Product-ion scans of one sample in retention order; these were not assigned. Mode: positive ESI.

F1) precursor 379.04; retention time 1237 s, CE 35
<peaks>
309.96(999)
310.94(125)
311.96(301)
</peaks>

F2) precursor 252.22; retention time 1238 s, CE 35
<peaks>
151.19(11)
207.03(999)
208.07(129)
209.24(14)
211.05(11)
211.95(13)
232.27(11)
235.17(13)
</peaks>

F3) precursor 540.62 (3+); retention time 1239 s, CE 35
<peaks>
453.66(14)
456.14(28)
466.38(12)
474.76(18)
475.77(20)
482.08(19)
484.10(11)
491.37(260)
492.49(17)
495.04(25)
497.67(62)
498.40(47)
509.84(165)
524.86(25)
525.76(117)
529.43(17)
555.13(19)
582.75(35)
583.63(22)
626.39(34)
627.37(15)
680.07(87)
728.07(14)
736.31(887)
736.99(999)
737.91(32)
745.47(14)
808.51(17)
</peaks>

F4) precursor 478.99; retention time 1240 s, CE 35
<peaks>
437.95(999)
438.90(165)
454.58(14)
455.55(139)
456.61(16)
460.74(13)
</peaks>

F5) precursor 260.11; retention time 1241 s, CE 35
<peaks>
98.02(999)
99.00(70)
122.08(20)
140.13(78)
144.10(14)
162.01(10)
185.11(60)
203.16(15)
210.94(14)
213.14(27)
214.15(12)
215.13(21)
217.97(24)
218.89(38)
219.92(16)
224.03(13)
238.33(18)
240.84(13)
242.10(335)
243.17(37)
</peaks>

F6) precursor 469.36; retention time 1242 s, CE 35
<peaks>
235.26(999)
237.22(174)
297.24(351)
325.34(104)
339.22(115)
340.58(96)
354.63(138)
387.99(120)
409.70(86)
410.83(111)
415.53(116)
423.01(227)
424.01(103)
424.98(238)
427.32(105)
428.11(239)
429.03(111)
429.92(147)
434.08(263)
434.97(89)
443.81(272)
444.89(176)
445.77(99)
451.04(218)
451.97(310)
453.04(228)
460.61(186)
461.52(152)
</peaks>

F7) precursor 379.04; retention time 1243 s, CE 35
<peaks>
309.91(999)
310.90(130)
312.00(319)
</peaks>

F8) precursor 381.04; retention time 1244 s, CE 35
<peaks>
310.03(10)
311.94(999)
312.96(135)
313.94(99)
</peaks>

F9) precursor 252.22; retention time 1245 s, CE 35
<peaks>
197.00(14)
204.22(11)
207.10(999)
208.00(113)
209.02(12)
211.06(22)
211.90(10)
235.21(12)
</peaks>

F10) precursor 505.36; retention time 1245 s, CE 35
<peaks>
237.11(52)
255.06(209)
271.25(999)
303.46(51)
310.15(110)
311.15(79)
353.89(48)
357.28(60)
369.07(188)
375.23(58)
381.08(67)
401.18(41)
407.29(36)
415.08(52)
437.95(89)
455.06(48)
458.00(70)
459.05(45)
460.02(93)
462.14(37)
468.02(45)
469.12(60)
474.89(38)
486.07(81)
487.03(213)
488.19(115)
489.14(46)
495.14(47)
</peaks>

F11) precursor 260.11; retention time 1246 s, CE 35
<peaks>
97.17(15)
98.03(999)
99.01(87)
122.12(24)
129.18(23)
140.12(54)
141.18(14)
184.92(63)
186.20(11)
201.10(12)
202.93(16)
204.24(16)
213.11(23)
215.00(18)
217.05(17)
217.97(29)
218.96(28)
220.10(16)
238.26(10)
239.44(13)
241.14(19)
242.14(296)
243.12(63)
</peaks>

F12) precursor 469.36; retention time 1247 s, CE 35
<peaks>
235.30(999)
236.75(78)
286.20(177)
297.12(193)
306.96(86)
322.23(97)
368.34(95)
371.23(89)
372.88(106)
382.13(252)
422.97(211)
424.03(193)
425.01(368)
425.97(121)
427.56(257)
428.63(329)
433.28(155)
441.15(94)
441.90(121)
445.86(107)
447.03(84)
450.98(544)
452.01(176)
453.17(181)
458.19(202)
460.19(170)
461.25(111)
462.82(138)
</peaks>

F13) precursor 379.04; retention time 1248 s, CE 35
<peaks>
309.88(999)
310.93(126)
311.93(297)
</peaks>

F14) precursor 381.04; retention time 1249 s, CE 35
<peaks>
311.29(88)
311.96(999)
312.97(147)
313.94(104)
</peaks>

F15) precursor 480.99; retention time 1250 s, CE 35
<peaks>
438.01(345)
439.15(165)
440.01(999)
440.98(185)
455.52(50)
456.90(58)
457.65(119)
458.62(19)
461.18(12)
462.07(13)
463.06(12)
</peaks>

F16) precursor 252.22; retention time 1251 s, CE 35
<peaks>
207.09(999)
208.14(103)
209.19(11)
211.01(29)
212.04(22)
232.89(12)
235.17(17)
236.16(11)
</peaks>

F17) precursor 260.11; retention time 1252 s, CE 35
<peaks>
98.04(999)
99.02(82)
100.06(15)
122.19(20)
126.35(10)
129.01(13)
140.00(79)
162.01(20)
184.99(76)
201.16(15)
203.11(16)
204.14(24)
213.14(23)
214.25(10)
215.10(18)
217.79(39)
218.87(40)
219.88(15)
236.31(13)
238.22(18)
242.14(392)
243.14(58)
</peaks>

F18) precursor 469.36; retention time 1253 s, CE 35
<peaks>
235.13(999)
237.08(92)
291.01(83)
297.25(101)
307.09(101)
323.18(74)
358.85(94)
367.21(106)
371.23(80)
372.71(152)
391.38(101)
405.19(153)
415.40(90)
419.50(83)
422.92(258)
424.04(274)
425.07(208)
427.24(150)
427.99(136)
428.91(276)
450.39(149)
451.08(312)
451.99(283)
453.08(114)
454.08(85)
459.06(78)
460.71(229)
461.63(203)
</peaks>

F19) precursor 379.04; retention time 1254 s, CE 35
<peaks>
309.92(999)
310.93(130)
311.94(278)
</peaks>

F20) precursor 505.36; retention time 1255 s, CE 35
<peaks>
271.25(999)
310.15(54)
311.06(33)
314.18(30)
342.95(36)
355.96(31)
357.23(34)
358.22(47)
359.20(60)
380.67(35)
417.07(55)
432.50(31)
437.94(78)
438.90(46)
442.11(36)
457.94(100)
459.05(61)
460.07(71)
462.43(53)
463.94(33)
470.62(31)
473.01(39)
485.82(75)
486.94(184)
487.90(115)
489.15(40)
490.54(32)
494.93(41)
</peaks>

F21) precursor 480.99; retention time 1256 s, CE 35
<peaks>
437.98(199)
439.05(132)
440.01(999)
441.08(175)
455.45(26)
456.69(45)
457.54(131)
458.48(23)
460.16(11)
462.17(15)
467.89(11)
</peaks>

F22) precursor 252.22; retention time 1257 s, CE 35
<peaks>
197.03(10)
207.03(999)
208.11(130)
209.20(16)
211.09(27)
213.04(10)
235.14(12)
</peaks>

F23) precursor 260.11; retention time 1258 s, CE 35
<peaks>
98.06(999)
99.11(70)
122.09(25)
129.09(12)
140.09(70)
144.27(15)
162.17(14)
184.98(77)
201.14(25)
202.93(20)
212.08(11)
212.98(17)
215.11(14)
217.04(15)
217.94(29)
218.91(25)
219.93(22)
238.65(30)
239.56(13)
241.02(26)
242.18(311)
243.10(61)
250.98(12)
</peaks>

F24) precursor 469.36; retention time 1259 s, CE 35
<peaks>
233.23(119)
235.16(999)
236.31(92)
237.19(130)
297.04(100)
337.06(95)
347.48(114)
349.12(107)
373.03(134)
383.94(110)
388.57(95)
411.78(156)
412.91(131)
422.97(211)
424.05(349)
424.95(408)
426.08(129)
426.78(88)
427.76(216)
428.94(382)
431.38(155)
433.15(85)
435.11(94)
451.18(347)
452.19(333)
453.15(349)
455.39(102)
459.81(142)
</peaks>

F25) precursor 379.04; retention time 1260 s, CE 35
<peaks>
309.90(999)
310.94(138)
311.92(275)
</peaks>

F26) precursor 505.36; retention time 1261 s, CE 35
<peaks>
271.27(838)
310.18(58)
311.17(246)
328.50(31)
329.19(190)
330.16(46)
339.91(34)
356.47(42)
357.32(40)
358.07(61)
359.14(35)
407.25(32)
415.26(94)
417.06(49)
437.81(67)
442.15(52)
454.26(34)
458.01(82)
458.90(80)
460.01(54)
468.48(34)
469.11(80)
470.06(67)
484.48(45)
486.06(191)
487.16(999)
488.22(320)
489.16(36)
</peaks>

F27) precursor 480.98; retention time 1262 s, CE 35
<peaks>
437.93(239)
439.12(213)
439.93(999)
441.01(174)
455.59(31)
456.93(63)
457.69(148)
458.70(25)
459.92(29)
460.94(11)
461.96(21)
</peaks>

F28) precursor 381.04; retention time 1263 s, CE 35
<peaks>
311.26(64)
311.96(999)
312.95(122)
313.92(104)
</peaks>

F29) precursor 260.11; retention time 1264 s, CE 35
<peaks>
98.03(999)
99.01(68)
100.02(12)
122.18(19)
127.07(13)
129.00(20)
140.02(68)
144.17(12)
157.03(18)
171.13(10)
182.01(11)
184.92(53)
187.21(22)
201.18(29)
202.66(18)
204.27(22)
213.12(22)
215.14(22)
218.04(23)
218.96(32)
220.00(27)
238.61(16)
240.46(13)
241.11(32)
242.17(317)
243.19(55)
</peaks>

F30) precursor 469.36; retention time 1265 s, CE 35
<peaks>
235.18(999)
236.23(110)
277.88(91)
297.18(102)
302.90(153)
307.12(116)
308.25(104)
314.29(132)
337.08(157)
339.46(132)
398.12(94)
407.02(92)
409.14(100)
413.26(198)
422.92(184)
423.85(189)
425.21(462)
426.46(279)
427.57(306)
428.52(171)
429.23(262)
434.35(158)
435.16(123)
441.81(102)
450.99(309)
452.05(279)
452.98(562)
460.74(253)
</peaks>

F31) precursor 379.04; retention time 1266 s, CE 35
<peaks>
309.91(999)
310.94(129)
311.92(333)
</peaks>

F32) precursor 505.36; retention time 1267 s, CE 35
<peaks>
148.07(55)
261.16(73)
271.29(747)
311.20(109)
329.14(108)
339.89(68)
357.21(55)
358.10(174)
359.20(61)
415.16(114)
429.14(113)
432.19(129)
438.08(105)
441.24(52)
451.00(92)
458.04(163)
459.01(130)
460.07(86)
462.83(52)
469.16(216)
470.16(57)
472.49(49)
486.06(328)
487.18(999)
488.12(273)
489.22(84)
495.15(57)
496.63(72)
</peaks>

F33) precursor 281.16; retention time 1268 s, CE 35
<peaks>
83.12(53)
101.13(160)
118.29(121)
118.96(517)
148.97(36)
150.12(41)
185.09(65)
204.77(77)
205.95(182)
206.97(47)
234.30(32)
235.11(75)
239.02(999)
239.96(150)
241.05(119)
245.29(44)
246.22(61)
249.10(516)
250.05(51)
256.77(38)
259.16(49)
260.21(38)
261.30(37)
262.11(48)
263.12(85)
264.04(68)
265.12(52)
271.45(37)
</peaks>

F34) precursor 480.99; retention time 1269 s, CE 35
<peaks>
438.00(469)
438.99(133)
439.97(999)
440.97(144)
455.60(67)
456.73(28)
457.59(139)
458.65(17)
462.02(16)
</peaks>

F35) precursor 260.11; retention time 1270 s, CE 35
<peaks>
98.07(999)
99.05(83)
100.02(12)
101.12(12)
122.15(38)
129.13(16)
140.11(84)
162.17(12)
182.08(13)
184.98(104)
186.51(12)
201.04(15)
202.44(15)
203.16(29)
204.21(20)
212.98(22)
215.07(23)
217.02(14)
217.98(38)
218.89(55)
220.05(17)
224.42(11)
230.95(10)
238.31(17)
241.17(41)
242.15(321)
243.10(52)
251.17(11)
</peaks>

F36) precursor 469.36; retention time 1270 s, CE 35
<peaks>
235.28(999)
297.11(225)
312.38(104)
337.27(299)
338.82(165)
349.12(215)
379.39(177)
389.19(118)
421.45(153)
422.74(201)
423.34(407)
424.11(276)
425.16(255)
427.94(307)
429.05(387)
430.00(127)
433.99(142)
440.25(200)
442.22(117)
445.26(126)
450.39(257)
451.07(546)
452.35(301)
453.37(306)
454.86(103)
456.51(116)
458.04(139)
460.57(270)
</peaks>

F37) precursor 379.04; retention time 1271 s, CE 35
<peaks>
309.92(999)
310.91(135)
311.90(284)
</peaks>

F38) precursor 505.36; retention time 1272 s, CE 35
<peaks>
271.19(999)
311.16(59)
340.11(48)
344.07(42)
358.18(99)
367.37(57)
408.90(40)
429.13(106)
432.25(206)
438.07(119)
441.18(139)
441.86(79)
444.20(70)
450.97(48)
457.80(100)
459.13(74)
460.09(230)
468.11(49)
469.17(112)
486.10(179)
487.13(273)
488.19(56)
489.24(42)
491.64(45)
494.55(47)
495.22(66)
496.18(47)
496.87(55)
</peaks>

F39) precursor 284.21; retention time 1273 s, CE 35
<peaks>
239.09(999)
240.09(73)
265.42(14)
266.89(14)
</peaks>

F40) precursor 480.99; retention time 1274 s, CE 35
<peaks>
437.95(271)
438.96(123)
439.93(999)
440.95(171)
455.64(41)
456.65(29)
457.52(149)
458.66(25)
</peaks>

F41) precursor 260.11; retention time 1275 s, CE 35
<peaks>
98.07(999)
99.04(80)
100.36(16)
122.20(37)
140.06(84)
144.18(13)
162.00(15)
184.85(83)
202.97(23)
204.11(22)
210.71(11)
213.04(33)
214.09(11)
215.10(42)
217.99(60)
218.94(48)
220.02(16)
238.80(33)
240.85(14)
242.11(332)
243.08(74)
251.53(26)
</peaks>

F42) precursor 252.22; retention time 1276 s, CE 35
<peaks>
197.15(24)
207.07(999)
208.05(95)
208.97(10)
211.10(25)
211.98(11)
235.10(18)
</peaks>

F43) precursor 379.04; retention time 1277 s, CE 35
<peaks>
309.96(999)
310.98(126)
311.95(326)
</peaks>

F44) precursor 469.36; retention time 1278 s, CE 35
<peaks>
235.17(999)
236.97(87)
297.32(143)
302.33(85)
307.17(219)
308.31(122)
309.20(207)
333.18(111)
372.95(177)
381.06(115)
387.14(84)
388.10(94)
401.58(99)
413.31(106)
421.86(126)
422.94(263)
424.00(152)
425.03(514)
428.01(558)
429.05(438)
451.03(252)
451.91(496)
453.01(219)
454.68(106)
458.90(133)
459.91(85)
460.91(296)
462.06(174)
</peaks>

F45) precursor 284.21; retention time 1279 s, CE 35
<peaks>
239.14(999)
240.15(83)
</peaks>

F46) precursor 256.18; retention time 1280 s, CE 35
<peaks>
237.19(12)
239.14(999)
240.23(14)
</peaks>

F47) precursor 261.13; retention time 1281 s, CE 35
<peaks>
98.16(999)
98.98(90)
99.96(11)
109.07(10)
118.12(15)
122.05(41)
124.13(14)
140.16(72)
144.23(21)
145.03(10)
151.00(12)
162.04(19)
184.10(12)
204.13(12)
217.07(21)
219.11(46)
220.07(20)
221.02(27)
232.02(15)
242.18(296)
243.29(120)
244.09(11)
261.24(314)
</peaks>

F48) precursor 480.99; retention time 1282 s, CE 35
<peaks>
437.98(252)
438.96(115)
439.97(999)
441.00(151)
455.59(31)
456.83(49)
457.60(123)
458.64(17)
</peaks>

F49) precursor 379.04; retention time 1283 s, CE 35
<peaks>
309.98(999)
310.98(119)
311.96(269)
</peaks>

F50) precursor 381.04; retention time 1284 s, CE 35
<peaks>
311.26(83)
311.97(999)
312.95(147)
313.92(108)
</peaks>

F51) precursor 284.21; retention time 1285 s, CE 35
<peaks>
239.09(999)
240.07(122)
241.08(11)
</peaks>

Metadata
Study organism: Lotus japonicus
Acquired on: LTQ-FT (Thermo Fisher Scientific)
This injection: tissue: leaf; ecotype: MG-20; organism: Lotus japonicus
Dataset: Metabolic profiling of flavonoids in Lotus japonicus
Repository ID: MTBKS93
